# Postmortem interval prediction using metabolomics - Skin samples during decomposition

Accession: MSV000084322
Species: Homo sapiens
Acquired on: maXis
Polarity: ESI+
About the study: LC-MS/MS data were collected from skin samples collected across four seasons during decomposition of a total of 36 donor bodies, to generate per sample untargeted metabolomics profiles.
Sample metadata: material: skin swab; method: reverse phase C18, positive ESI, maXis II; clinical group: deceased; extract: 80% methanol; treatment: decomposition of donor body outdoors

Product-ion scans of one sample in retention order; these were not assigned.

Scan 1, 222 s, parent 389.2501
Mass: 389.252, 369.105, 337.104, 337.083, 373.178, 351.128, 387.195, 181.037, 369.141, 287.081
rel_int: 100, 7, 7, 6, 5, 5, 5, 4, 4, 3

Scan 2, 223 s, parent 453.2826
Mass: 451.258, 453.281, 177.104, 233.079, 451.173, 125.058, 293.137, 268.069, 133.083, 433.226
rel_int: 100, 100, 19, 18, 14, 13, 11, 11, 10, 10

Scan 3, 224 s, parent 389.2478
Mass: 389.252, 217.083, 387.237, 235.089, 337.109, 387.138, 218.085, 233.079, 369.120, 217.044
rel_int: 100, 96, 26, 21, 14, 13, 13, 12, 11, 10

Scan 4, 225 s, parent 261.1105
Mass: 181.111, 243.146, 135.004, 179.154, 245.150, 243.202, 203.095, 119.055, 233.136, 137.094
rel_int: 100, 95, 86, 81, 71, 70, 62, 59, 58, 57

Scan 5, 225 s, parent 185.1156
Mass: 185.114, 163.120, 163.102, 84.092, 93.075, 113.099, 122.084, 165.114, 139.115, 125.060
rel_int: 100, 36, 24, 21, 18, 17, 16, 15, 14, 10

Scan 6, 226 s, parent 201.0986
Mass: 129.029, 178.999, 153.127, 145.005, 137.093, 109.098, 139.073, 160.071, 93.066, 184.878
rel_int: 100, 85, 82, 76, 72, 69, 67, 64, 62, 19

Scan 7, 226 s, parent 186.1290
Mass: 163.118, 169.131, 145.099, 111.046, 163.086, 109.106, 167.097, 182.131, 135.074, 163.024
rel_int: 100, 33, 28, 28, 26, 25, 25, 25, 25, 23

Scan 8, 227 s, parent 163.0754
Mass: 163.078, 105.033, 131.964, 159.001, 160.026
rel_int: 100, 20, 17, 9, 8

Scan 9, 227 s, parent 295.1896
Mass: 293.170, 209.119, 109.068, 233.162, 293.239, 289.109, 277.183, 278.233, 155.058, 179.145
rel_int: 100, 94, 58, 30, 29, 27, 24, 23, 22, 21

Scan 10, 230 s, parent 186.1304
Mass: 186.131, 163.114, 167.092, 181.127, 181.106, 151.116, 168.116, 182.124, 127.028, 139.105
rel_int: 100, 64, 23, 20, 19, 19, 15, 15, 14, 14

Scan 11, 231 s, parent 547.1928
Mass: 337.104, 335.186, 338.108, 233.077, 336.183, 338.071, 339.107, 209.170
rel_int: 100, 29, 27, 17, 9, 7, 4, 3

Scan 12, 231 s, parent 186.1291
Mass: 163.119, 186.129, 169.045, 127.050, 79.021, 153.061, 164.106, 170.055, 127.084, 166.017
rel_int: 100, 85, 47, 46, 43, 29, 27, 27, 23, 8

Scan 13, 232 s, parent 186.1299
Mass: 163.107, 181.129, 167.096, 128.090, 97.103, 164.128, 101.034, 125.101, 168.118, 157.124
rel_int: 100, 100, 85, 79, 69, 63, 54, 51, 48, 43

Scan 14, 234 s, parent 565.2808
Mass: 337.105, 338.108, 249.147, 251.160, 565.275, 339.116, 335.185, 563.306, 263.161, 563.360
rel_int: 100, 26, 10, 8, 7, 7, 6, 4, 4, 3

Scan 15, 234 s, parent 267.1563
Mass: 267.155, 249.162, 135.002, 218.084, 223.199, 223.137, 231.130, 207.135, 99.040, 140.097
rel_int: 100, 7, 6, 5, 4, 4, 4, 4, 4, 4

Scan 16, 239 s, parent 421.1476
Mass: 421.147, 419.243, 419.214, 261.099, 305.129, 293.117, 180.986, 237.121, 402.121, 234.046
rel_int: 100, 9, 9, 3, 2, 2, 1, 1, 1, 1

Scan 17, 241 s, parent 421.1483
Mass: 421.152, 261.105, 419.247, 385.213, 419.204, 197.016, 97.090, 304.089, 405.172, 191.071
rel_int: 100, 40, 25, 20, 19, 14, 13, 12, 11, 10

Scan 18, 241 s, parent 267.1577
Mass: 253.016, 105.035, 163.074, 164.081, 157.036, 249.154, 220.062, 251.130, 149.098, 263.057
rel_int: 100, 77, 54, 54, 49, 45, 44, 42, 38, 37

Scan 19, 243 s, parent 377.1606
Mass: 258.101, 295.088, 160.993, 313.091, 197.009, 105.028, 215.025, 267.109, 296.070, 375.184
rel_int: 100, 27, 14, 12, 12, 10, 8, 7, 6, 5

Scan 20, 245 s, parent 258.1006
Mass: 215.023, 163.076, 258.099, 164.078, 240.128, 197.013, 209.057, 179.003, 160.993, 214.990
rel_int: 100, 89, 53, 52, 50, 48, 44, 42, 38, 31

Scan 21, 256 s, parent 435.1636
Mass: 435.164, 245.137, 227.128, 415.239, 433.250, 189.109, 433.207, 171.103, 377.152, 175.112
rel_int: 100, 28, 24, 14, 13, 9, 6, 6, 6, 5

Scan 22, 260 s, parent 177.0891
Mass: 177.086, 120.062, 96.046, 109.013
rel_int: 100, 11, 10, 3

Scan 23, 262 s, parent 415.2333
Mass: 261.113, 413.223, 379.248, 97.022, 271.251, 413.267, 351.882, 173.145, 397.125, 345.163
rel_int: 100, 22, 21, 21, 21, 20, 19, 19, 18, 18

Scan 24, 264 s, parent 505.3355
Mass: 505.336, 267.158, 297.146, 503.274, 265.138, 109.031, 485.145, 261.115, 227.120, 301.226
rel_int: 100, 12, 4, 4, 4, 4, 3, 3, 3, 3

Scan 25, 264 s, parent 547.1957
Mass: 337.106, 338.111, 233.076, 545.315, 337.006, 307.179, 369.185, 335.182, 267.163
rel_int: 100, 24, 18, 4, 4, 3, 3, 3, 3

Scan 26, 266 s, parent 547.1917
Mass: 337.105, 338.098, 337.051, 233.075, 545.350, 307.176, 307.139, 317.141, 339.108, 547.195
rel_int: 100, 20, 10, 10, 6, 5, 5, 4, 4, 4

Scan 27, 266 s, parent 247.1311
Mass: 247.132, 224.078, 115.113, 124.086, 245.054, 112.047, 230.145, 200.148, 234.033, 125.098
rel_int: 100, 4, 4, 4, 3, 3, 3, 3, 3, 3

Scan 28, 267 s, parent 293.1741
Mass: 291.157, 123.028, 123.043, 235.135, 151.074, 236.141, 275.194, 235.102, 185.141, 139.111
rel_int: 100, 93, 90, 81, 71, 70, 70, 63, 57, 51

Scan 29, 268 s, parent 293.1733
Mass: 293.169, 123.043, 177.082, 277.132, 183.108, 95.093, 95.054, 235.135, 93.066, 165.089
rel_int: 100, 38, 22, 18, 17, 15, 15, 15, 15, 14

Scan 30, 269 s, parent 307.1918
Mass: 305.179, 207.107, 291.198, 199.115, 157.105, 109.099, 154.031, 191.189, 305.153, 288.205
rel_int: 100, 86, 73, 67, 64, 62, 62, 61, 61, 58
